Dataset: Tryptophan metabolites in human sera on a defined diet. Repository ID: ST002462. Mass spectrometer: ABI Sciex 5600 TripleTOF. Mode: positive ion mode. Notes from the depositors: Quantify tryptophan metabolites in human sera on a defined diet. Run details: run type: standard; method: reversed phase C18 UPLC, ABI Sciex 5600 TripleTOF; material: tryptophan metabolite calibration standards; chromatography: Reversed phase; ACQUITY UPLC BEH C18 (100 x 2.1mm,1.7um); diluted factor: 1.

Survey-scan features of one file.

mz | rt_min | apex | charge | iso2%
181.104 | 15.03 | 8.5e1 | - | -
209.214 | 15.03 | 5.0e1 | - | -
273.198 | 15.07 | 2.3e2 | - | -
220.205 | 15.07 | 2.3e2 | - | -
270.311 | 15.07 | 2.0e2 | - | -
309.170 | 15.07 | 1.8e2 | - | -
201.098 | 15.07 | 1.8e2 | - | -
430.299 | 15.07 | 1.7e2 | - | -
113.143 | 15.07 | 1.5e2 | - | -
187.078 | 15.07 | 1.5e2 | - | -
487.424 | 15.07 | 1.4e2 | - | -
227.227 | 15.07 | 1.4e2 | - | -
427.300 | 15.07 | 1.3e2 | - | -
319.266 | 15.07 | 1.2e2 | - | -
297.164 | 15.07 | 1.2e2 | - | -
174.098 | 15.07 | 1.2e2 | - | -
373.321 | 15.07 | 1.1e2 | - | -
193.105 | 15.07 | 1.1e2 | - | -
255.154 | 15.07 | 1.1e2 | - | -
237.173 | 15.07 | 1.1e2 | - | -
123.093 | 15.07 | 1.1e2 | - | -
355.113 | 15.07 | 1.0e2 | - | -
144.011 | 15.07 | 1.0e2 | - | -
242.150 | 15.07 | 1.0e2 | - | -
313.309 | 15.07 | 1.0e2 | - | -
237.248 | 15.07 | 9.8e1 | - | -
161.115 | 15.07 | 9.7e1 | - | -
153.142 | 15.07 | 9.7e1 | - | -
293.173 | 15.07 | 9.7e1 | - | -
172.115 | 15.07 | 9.2e1 | - | -
285.165 | 15.07 | 8.8e1 | - | -
332.158 | 15.07 | 8.6e1 | - | -
240.120 | 15.07 | 8.0e1 | - | -
177.074 | 15.07 | 8.0e1 | - | -
140.106 | 15.07 | 6.5e1 | - | -
127.123 | 15.07 | 6.0e1 | - | -
84.952 | 15.07 | 5.7e1 | - | -
175.168 | 15.07 | 5.6e1 | - | -
135.093 | 15.07 | 5.3e1 | - | -
121.041 | 15.07 | 5.2e1 | - | -
137.130 | 15.07 | 5.1e1 | - | -
442.356 | 15.10 | 2.0e2 | - | -
221.180 | 15.10 | 1.8e2 | - | -
341.346 | 15.10 | 1.7e2 | - | -
125.106 | 15.10 | 1.1e2 | - | -
163.093 | 15.10 | 7.6e1 | - | -
157.138 | 15.10 | 6.1e1 | - | -
213.209 | 15.10 | 5.4e1 | - | -
220.138 | 15.14 | 2.0e2 | - | -
241.140 | 15.14 | 1.3e2 | - | -
269.173 | 15.14 | 8.8e1 | - | -
125.980 | 15.14 | 7.0e1 | - | -
110.019 | 15.14 | 4.7e1 | - | -
101.069 | 15.14 | 4.5e1 | - | -
311.217 | 15.18 | 2.1e2 | - | -
281.281 | 15.18 | 2.1e2 | - | -
295.191 | 15.18 | 2.1e2 | - | -
211.132 | 15.18 | 1.8e2 | - | -
367.345 | 15.18 | 1.6e2 | - | -
395.222 | 15.18 | 1.3e2 | - | -
327.242 | 15.18 | 1.3e2 | - | -
327.119 | 15.18 | 1.2e2 | - | -
242.314 | 15.18 | 1.2e2 | - | -
385.235 | 15.18 | 1.2e2 | - | -
207.127 | 15.18 | 1.1e2 | - | -
312.222 | 15.18 | 1.0e2 | - | -
204.163 | 15.18 | 9.7e1 | - | -
128.973 | 15.18 | 9.5e1 | - | -
184.906 | 15.18 | 9.4e1 | - | -
265.210 | 15.18 | 9.0e1 | - | -
133.114 | 15.18 | 8.1e1 | - | -
351.301 | 15.18 | 7.9e1 | - | -
144.080 | 15.18 | 7.1e1 | - | -
205.218 | 15.18 | 6.9e1 | - | -
137.146 | 15.18 | 6.4e1 | - | -
149.074 | 15.18 | 6.4e1 | - | -
152.084 | 15.18 | 5.7e1 | - | -
116.154 | 15.18 | 4.9e1 | - | -
323.295 | 15.22 | 1.5e2 | - | -
369.237 | 15.30 | 1.1e2 | - | -
151.147 | 15.33 | 5.3e1 | - | -
283.294 | 15.37 | 1.8e2 | - | -
177.080 | 15.37 | 1.4e2 | - | -
338.381 | 15.37 | 1.3e2 | - | -
209.102 | 15.45 | 1.6e2 | - | -
270.309 | 15.45 | 1.5e2 | - | -
223.119 | 15.45 | 1.2e2 | - | -
249.214 | 15.45 | 8.6e1 | - | -
125.114 | 15.45 | 7.5e1 | - | -
178.142 | 15.45 | 7.5e1 | - | -
295.152 | 15.45 | 7.4e1 | - | -
155.101 | 15.45 | 6.8e1 | - | -
213.173 | 15.49 | 4.5e1 | - | -
102.963 | 15.49 | 3.8e1 | - | -
55.937 | 15.49 | 3.1e1 | - | -
268.134 | 15.53 | 1.1e2 | - | -
157.139 | 15.53 | 8.4e1 | - | -
253.246 | 15.53 | 7.7e1 | - | -
171.084 | 15.53 | 5.4e1 | - | -
191.089 | 15.53 | 5.1e1 | - | -
60.084 | 15.53 | 3.6e1 | - | -
54.036 | 15.56 | 1.2e2 | - | -
261.180 | 15.60 | 2.3e2 | - | -
255.226 | 15.60 | 2.1e2 | - | -
311.184 | 15.60 | 1.8e2 | - | -
242.148 | 15.60 | 1.8e2 | - | -
327.242 | 15.60 | 1.7e2 | - | -
301.110 | 15.60 | 1.6e2 | - | -
195.141 | 15.60 | 1.5e2 | - | -
239.265 | 15.60 | 1.5e2 | - | -
295.188 | 15.60 | 1.5e2 | - | -
241.135 | 15.60 | 1.4e2 | - | -
171.100 | 15.60 | 1.3e2 | - | -
267.191 | 15.60 | 1.3e2 | - | -
207.124 | 15.60 | 1.2e2 | - | -
314.190 | 15.60 | 1.2e2 | - | -
204.161 | 15.60 | 1.2e2 | - | -
249.139 | 15.60 | 1.1e2 | - | -
227.227 | 15.60 | 1.1e2 | - | -
291.189 | 15.60 | 1.0e2 | - | -
144.010 | 15.60 | 1.0e2 | - | -
197.140 | 15.60 | 9.7e1 | - | -
271.150 | 15.60 | 9.6e1 | - | -
350.297 | 15.60 | 9.0e1 | - | -
447.401 | 15.60 | 8.9e1 | - | -
253.209 | 15.60 | 8.9e1 | - | -
145.139 | 15.60 | 8.3e1 | - | -
381.239 | 15.60 | 8.2e1 | - | -
177.075 | 15.60 | 8.2e1 | - | -
148.099 | 15.60 | 7.5e1 | - | -
259.148 | 15.60 | 7.4e1 | - | -
153.072 | 15.60 | 7.4e1 | - | -
186.240 | 15.60 | 7.4e1 | - | -
195.196 | 15.60 | 7.3e1 | - | -
127.971 | 15.60 | 7.0e1 | - | -
167.124 | 15.60 | 6.0e1 | - | -
429.295 | 15.64 | 2.4e2 | - | -
451.417 | 15.64 | 1.7e2 | - | -
113.143 | 15.64 | 1.4e2 | - | -
363.355 | 15.64 | 1.3e2 | - | -
234.117 | 15.64 | 1.3e2 | - | -
221.178 | 15.64 | 1.3e2 | - | -
185.136 | 15.64 | 1.2e2 | - | -
218.138 | 15.64 | 1.2e2 | - | -
273.199 | 15.64 | 1.1e2 | - | -
213.168 | 15.64 | 1.1e2 | - | -
165.107 | 15.64 | 9.4e1 | - | -
153.107 | 15.64 | 8.9e1 | - | -
141.008 | 15.64 | 8.4e1 | - | -
155.123 | 15.64 | 7.5e1 | - | -
104.080 | 15.64 | 5.0e1 | - | -
257.171 | 15.68 | 9.1e1 | - | -
137.110 | 15.68 | 7.0e1 | - | -
223.158 | 15.72 | 1.1e2 | - | -
129.079 | 15.72 | 5.7e1 | - | -
74.101 | 15.72 | 3.8e1 | - | -
75.049 | 15.79 | 4.7e1 | - | -
56.968 | 15.79 | 4.3e1 | - | -
197.175 | 15.83 | 1.3e2 | - | -
138.989 | 15.83 | 9.0e1 | - | -
365.177 | 15.83 | 6.7e1 | - | -
197.102 | 15.87 | 1.1e2 | - | -
253.134 | 15.87 | 8.6e1 | - | -
220.138 | 15.91 | 2.2e2 | - | -
218.133 | 15.91 | 1.7e2 | - | -
234.122 | 15.91 | 1.7e2 | - | -
117.970 | 15.91 | 1.7e2 | - | -
315.218 | 15.91 | 1.6e2 | - | -
194.140 | 15.91 | 1.2e2 | - | -
150.041 | 15.91 | 1.2e2 | - | -
112.966 | 15.91 | 1.0e2 | - | -
355.112 | 15.91 | 1.0e2 | - | -
174.099 | 15.91 | 9.7e1 | - | -
329.198 | 15.91 | 8.3e1 | - | -
183.122 | 15.91 | 7.6e1 | - | -
133.943 | 15.91 | 7.6e1 | - | -
353.239 | 15.91 | 7.2e1 | - | -
293.206 | 15.91 | 6.6e1 | - | -
110.018 | 15.91 | 6.5e1 | - | -
323.264 | 15.91 | 6.3e1 | - | -
285.313 | 15.95 | 2.3e2 | - | -
311.185 | 15.95 | 2.1e2 | - | -
300.181 | 15.95 | 2.0e2 | - | -
371.361 | 15.95 | 1.9e2 | - | -
226.206 | 15.95 | 1.8e2 | - | -
393.260 | 15.95 | 1.7e2 | - | -
351.347 | 15.95 | 1.4e2 | - | -
258.131 | 15.95 | 1.3e2 | - | -
372.150 | 15.95 | 1.3e2 | - | -
373.321 | 15.95 | 1.3e2 | - | -
242.313 | 15.95 | 1.3e2 | - | -
275.200 | 15.95 | 1.2e2 | - | -
158.170 | 15.95 | 1.2e2 | - | -
323.186 | 15.95 | 1.2e2 | - | -
369.233 | 15.95 | 1.2e2 | - | -
325.203 | 15.95 | 1.2e2 | - | -
211.193 | 15.95 | 1.2e2 | - | -
113.143 | 15.95 | 1.2e2 | - | -
271.148 | 15.95 | 1.1e2 | - | -
311.222 | 15.95 | 1.1e2 | - | -
309.170 | 15.95 | 1.0e2 | - | -
277.214 | 15.95 | 9.5e1 | - | -
355.330 | 15.95 | 9.5e1 | - | -
385.230 | 15.95 | 9.5e1 | - | -
262.181 | 15.95 | 9.4e1 | - | -
168.090 | 15.95 | 9.2e1 | - | -
337.276 | 15.95 | 9.1e1 | - | -
223.120 | 15.95 | 9.0e1 | - | -
149.108 | 15.95 | 8.5e1 | - | -
125.998 | 15.95 | 7.8e1 | - | -
125.120 | 15.95 | 6.6e1 | - | -
179.088 | 15.95 | 6.6e1 | - | -
130.171 | 15.95 | 6.5e1 | - | -
207.196 | 15.95 | 6.1e1 | - | -
66.038 | 15.95 | 4.7e1 | - | -
164.161 | 15.99 | 2.3e2 | - | -
301.181 | 15.99 | 1.9e2 | - | -
185.134 | 15.99 | 1.9e2 | - | -
427.300 | 15.99 | 1.8e2 | - | -
147.130 | 15.99 | 1.5e2 | - | -
91.512 | 15.99 | 1.2e2 | - | -
355.155 | 15.99 | 1.2e2 | - | -
221.177 | 15.99 | 1.0e2 | - | -
166.008 | 15.99 | 1.0e2 | - | -
263.157 | 15.99 | 9.3e1 | - | -
235.160 | 15.99 | 8.9e1 | - | -
123.054 | 15.99 | 8.4e1 | - | -
223.197 | 15.99 | 7.5e1 | - | -
119.097 | 15.99 | 7.4e1 | - | -
137.076 | 15.99 | 7.4e1 | - | -
135.129 | 15.99 | 7.3e1 | - | -
141.998 | 15.99 | 7.2e1 | - | -
116.154 | 15.99 | 7.2e1 | - | -
144.996 | 15.99 | 6.3e1 | - | -
135.058 | 15.99 | 4.7e1 | - | -
84.004 | 16.02 | 2.1e2 | - | -
70.997 | 16.02 | 1.1e2 | - | -
211.134 | 16.02 | 1.1e2 | - | -
249.142 | 16.02 | 9.4e1 | - | -
165.108 | 16.02 | 8.0e1 | - | -
61.012 | 16.02 | 6.9e1 | - | -
140.105 | 16.02 | 6.5e1 | - | -
127.974 | 16.02 | 5.1e1 | - | -
151.127 | 16.06 | 8.2e1 | - | -
253.170 | 16.18 | 1.0e2 | - | -
255.260 | 16.18 | 9.3e1 | - | -
135.093 | 16.18 | 6.7e1 | - | -
147.107 | 16.18 | 6.0e1 | - | -
97.108 | 16.18 | 5.3e1 | - | -
251.211 | 16.22 | 2.3e2 | - | -
118.096 | 16.22 | 2.1e2 | - | -
226.206 | 16.22 | 1.9e2 | - | -
226.978 | 16.22 | 1.6e2 | - | -
267.154 | 16.22 | 1.6e2 | - | -
341.138 | 16.22 | 1.5e2 | - | -
237.138 | 16.22 | 1.4e2 | - | -
157.100 | 16.22 | 1.3e2 | - | -
129.065 | 16.22 | 1.3e2 | - | -
121.112 | 16.22 | 1.2e2 | - | -
209.139 | 16.22 | 1.2e2 | - | -
138.142 | 16.22 | 1.0e2 | - | -
181.104 | 16.22 | 1.0e2 | - | -
112.967 | 16.22 | 1.0e2 | - | -
130.977 | 16.22 | 1.0e2 | - | -
137.126 | 16.22 | 9.1e1 | - | -
183.098 | 16.22 | 8.4e1 | - | -
178.141 | 16.22 | 7.9e1 | - | -
101.069 | 16.22 | 7.8e1 | - | -
131.130 | 16.22 | 5.8e1 | - | -
84.003 | 16.25 | 2.4e2 | - | -
90.514 | 16.25 | 2.2e2 | - | -
136.075 | 16.25 | 2.2e2 | - | -
383.342 | 16.25 | 2.2e2 | - | -
188.075 | 16.25 | 2.2e2 | - | -
96.969 | 16.25 | 1.9e2 | - | -
109.111 | 16.25 | 1.9e2 | - | -
91.061 | 16.25 | 1.9e2 | - | -
171.097 | 16.25 | 1.8e2 | - | -
270.312 | 16.25 | 1.7e2 | - | -
101.973 | 16.25 | 1.6e2 | - | -
103.965 | 16.25 | 1.6e2 | - | -
145.969 | 16.25 | 1.6e2 | - | -
242.311 | 16.25 | 1.6e2 | - | -
138.991 | 16.25 | 1.5e2 | - | -
275.196 | 16.25 | 1.5e2 | - | -
182.981 | 16.25 | 1.5e2 | - | -
179.126 | 16.25 | 1.5e2 | - | -
167.052 | 16.25 | 1.5e2 | - | -
187.079 | 16.25 | 1.5e2 | - | -
234.117 | 16.25 | 1.4e2 | - | -
221.180 | 16.25 | 1.3e2 | - | -
323.189 | 16.25 | 1.2e2 | - | -
193.105 | 16.25 | 1.1e2 | - | -
191.126 | 16.25 | 1.1e2 | - | -
309.169 | 16.25 | 1.1e2 | - | -
245.108 | 16.25 | 1.1e2 | - | -
257.278 | 16.25 | 1.0e2 | - | -
102.136 | 16.25 | 1.0e2 | - | -
193.180 | 16.25 | 1.0e2 | - | -
85.001 | 16.25 | 1.0e2 | - | -
141.009 | 16.25 | 1.0e2 | - | -
95.093 | 16.25 | 9.7e1 | - | -
144.012 | 16.25 | 9.7e1 | - | -
84.051 | 16.25 | 9.3e1 | - | -
227.226 | 16.25 | 9.1e1 | - | -
156.135 | 16.25 | 9.1e1 | - | -
97.073 | 16.25 | 9.0e1 | - | -
81.058 | 16.25 | 8.9e1 | - | -
139.053 | 16.25 | 8.8e1 | - | -
144.996 | 16.25 | 8.6e1 | - | -
147.129 | 16.25 | 8.4e1 | - | -
266.202 | 16.25 | 8.1e1 | - | -
293.210 | 16.25 | 7.9e1 | - | -
186.242 | 16.25 | 6.8e1 | - | -
184.907 | 16.25 | 6.7e1 | - | -
121.039 | 16.25 | 6.1e1 | - | -
130.098 | 16.25 | 6.1e1 | - | -
301.180 | 16.29 | 2.4e2 | - | -
311.186 | 16.29 | 2.2e2 | - | -
178.178 | 16.29 | 2.0e2 | - | -
140.002 | 16.29 | 1.7e2 | - | -
117.970 | 16.29 | 1.5e2 | - | -
143.096 | 16.29 | 1.4e2 | - | -
129.082 | 16.29 | 1.4e2 | - | -
132.079 | 16.29 | 1.2e2 | - | -
325.196 | 16.29 | 8.6e1 | - | -
155.124 | 16.29 | 7.0e1 | - | -
141.105 | 16.29 | 6.1e1 | - | -
148.128 | 16.29 | 5.8e1 | - | -
134.085 | 16.29 | 4.9e1 | - | -
52.009 | 16.33 | 7.0e1 | - | -
327.218 | 16.41 | 1.2e2 | - | -
130.171 | 16.41 | 4.7e1 | - | -
54.036 | 16.48 | 8.2e1 | - | -
64.009 | 16.48 | 4.2e1 | - | -
83.066 | 16.48 | 4.1e1 | - | -
337.150 | 16.52 | 1.1e2 | - | -
191.125 | 16.52 | 1.1e2 | - | -
102.101 | 16.52 | 9.2e1 | - | -
111.089 | 16.52 | 6.1e1 | - | -
105.962 | 16.52 | 5.1e1 | - | -
93.054 | 16.52 | 4.0e1 | - | -
136.075 | 16.56 | 2.1e2 | - | -
139.124 | 16.56 | 1.8e2 | - | -
92.044 | 16.56 | 1.6e2 | - | -
270.312 | 16.56 | 1.4e2 | - | -
300.179 | 16.56 | 1.3e2 | - | -
61.011 | 16.56 | 1.2e2 | - | -
393.256 | 16.56 | 1.1e2 | - | -
321.278 | 16.56 | 1.1e2 | - | -
51.013 | 16.56 | 1.1e2 | - | -
271.151 | 16.56 | 8.5e1 | - | -
155.122 | 16.56 | 7.4e1 | - | -
288.958 | 16.56 | 6.3e1 | - | -
67.046 | 16.56 | 5.3e1 | - | -
56.968 | 16.56 | 5.2e1 | - | -
66.038 | 16.56 | 4.4e1 | - | -
111.053 | 16.56 | 4.1e1 | - | -
68.037 | 16.56 | 4.0e1 | - | -
253.171 | 16.60 | 1.6e2 | - | -
170.112 | 16.60 | 1.1e2 | - | -
268.134 | 16.60 | 9.7e1 | - | -
165.106 | 16.60 | 7.8e1 | - | -
123.128 | 16.60 | 3.5e1 | - | -
80.951 | 16.64 | 5.6e1 | - | -
104.080 | 16.64 | 2.8e1 | - | -
195.143 | 16.68 | 1.4e2 | - | -
207.125 | 16.68 | 8.6e1 | - | -
283.209 | 16.71 | 2.2e2 | - | -
400.361 | 16.71 | 1.9e2 | - | -
438.438 | 16.71 | 1.9e2 | - | -
357.325 | 16.71 | 1.1e2 | - | -
351.292 | 16.71 | 9.7e1 | - | -
181.142 | 16.71 | 8.2e1 | - | -
283.299 | 16.71 | 7.8e1 | - | -
309.174 | 16.71 | 6.6e1 | - | -
119.095 | 16.71 | 6.0e1 | - | -
197.141 | 16.79 | 5.9e1 | - | -
251.156 | 16.83 | 2.2e2 | - | -
196.125 | 16.83 | 1.7e2 | - | -
229.165 | 16.83 | 1.7e2 | - | -
237.138 | 16.83 | 1.6e2 | - | -
141.009 | 16.83 | 1.4e2 | - | -
293.211 | 16.83 | 1.3e2 | - | -
181.102 | 16.83 | 1.3e2 | - | -
107.094 | 16.83 | 1.1e2 | - | -
225.134 | 16.83 | 1.1e2 | - | -
223.120 | 16.83 | 1.1e2 | - | -
355.114 | 16.83 | 1.1e2 | - | -
109.094 | 16.83 | 1.1e2 | - | -
215.113 | 16.83 | 1.0e2 | - | -
102.962 | 16.83 | 9.1e1 | - | -
235.235 | 16.83 | 8.3e1 | - | -
455.379 | 16.83 | 8.2e1 | - | -
147.128 | 16.83 | 7.7e1 | - | -
257.167 | 16.83 | 7.4e1 | - | -
381.238 | 16.83 | 7.1e1 | - | -
394.400 | 16.83 | 6.8e1 | - | -
224.092 | 16.83 | 6.8e1 | - | -
97.109 | 16.83 | 6.7e1 | - | -
